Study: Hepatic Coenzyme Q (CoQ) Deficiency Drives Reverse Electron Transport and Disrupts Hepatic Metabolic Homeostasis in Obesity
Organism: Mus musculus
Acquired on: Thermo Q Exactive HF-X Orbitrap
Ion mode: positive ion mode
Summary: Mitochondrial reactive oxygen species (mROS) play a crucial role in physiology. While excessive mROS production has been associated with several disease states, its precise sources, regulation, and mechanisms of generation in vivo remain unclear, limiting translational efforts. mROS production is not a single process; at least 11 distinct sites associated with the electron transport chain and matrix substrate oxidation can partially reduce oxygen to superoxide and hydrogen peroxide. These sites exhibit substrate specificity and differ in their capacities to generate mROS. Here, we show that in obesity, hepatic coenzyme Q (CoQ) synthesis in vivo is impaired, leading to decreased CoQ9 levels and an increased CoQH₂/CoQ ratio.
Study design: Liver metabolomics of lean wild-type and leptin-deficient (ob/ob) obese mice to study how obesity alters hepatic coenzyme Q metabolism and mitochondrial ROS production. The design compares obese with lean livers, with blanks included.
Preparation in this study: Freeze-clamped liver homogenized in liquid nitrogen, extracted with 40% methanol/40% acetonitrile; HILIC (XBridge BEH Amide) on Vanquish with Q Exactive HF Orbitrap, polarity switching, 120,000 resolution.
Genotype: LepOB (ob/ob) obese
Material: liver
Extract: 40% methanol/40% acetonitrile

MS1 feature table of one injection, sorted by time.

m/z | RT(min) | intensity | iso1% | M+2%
108.081 | 4.71 | 5.2e4 | - | -
118.123 | 4.71 | 4.8e4 | - | -
204.058 | 4.71 | 2.7e4 | - | -
162.993 | 4.71 | 2.7e4 | - | -
265.887 | 4.71 | 2.1e4 | - | -
123.092 | 4.71 | 1.7e4 | - | -
179.005 | 4.73 | 7.7e4 | - | -
111.092 | 4.73 | 6.6e4 | - | -
212.897 | 4.73 | 6.1e4 | - | -
189.053 | 4.73 | 3.3e4 | - | -
430.162 | 4.73 | 2.6e4 | - | -
497.955 | 4.73 | 2.2e4 | - | -
217.163 | 4.73 | 1.9e4 | - | -
187.957 | 4.73 | 1.9e4 | - | -
367.968 | 4.73 | 1.7e4 | - | -
226.988 | 4.73 | 1.6e4 | - | -
296.996 | 4.73 | 1.6e4 | - | -
215.126 | 4.73 | 1.5e4 | - | -
359.125 | 4.75 | 6.3e4 | 19 | -
152.071 | 4.75 | 3.7e4 | - | -
234.197 | 4.75 | 3.2e4 | - | -
386.124 | 4.75 | 2.9e4 | - | -
332.956 | 4.75 | 2.4e4 | - | -
222.967 | 4.75 | 2.4e4 | - | -
96.081 | 4.75 | 2.1e4 | - | -
205.170 | 4.75 | 2.1e4 | - | -
181.974 | 4.75 | 1.7e4 | - | -
194.079 | 4.75 | 1.6e4 | - | -
291.981 | 4.75 | 1.5e4 | - | -
129.052 | 4.75 | 1.5e4 | - | -
90.092 | 4.78 | 5.1e4 | - | -
265.116 | 4.78 | 3.8e4 | - | -
288.916 | 4.78 | 3.3e4 | - | -
288.087 | 4.78 | 3.1e4 | - | -
286.918 | 4.78 | 2.8e4 | - | -
751.955 | 4.78 | 2.1e4 | - | -
115.087 | 4.80 | 4.1e4 | - | -
99.092 | 4.80 | 3.9e4 | - | -
604.959 | 4.80 | 3.6e4 | - | -
168.150 | 4.82 | 2.9e4 | - | -
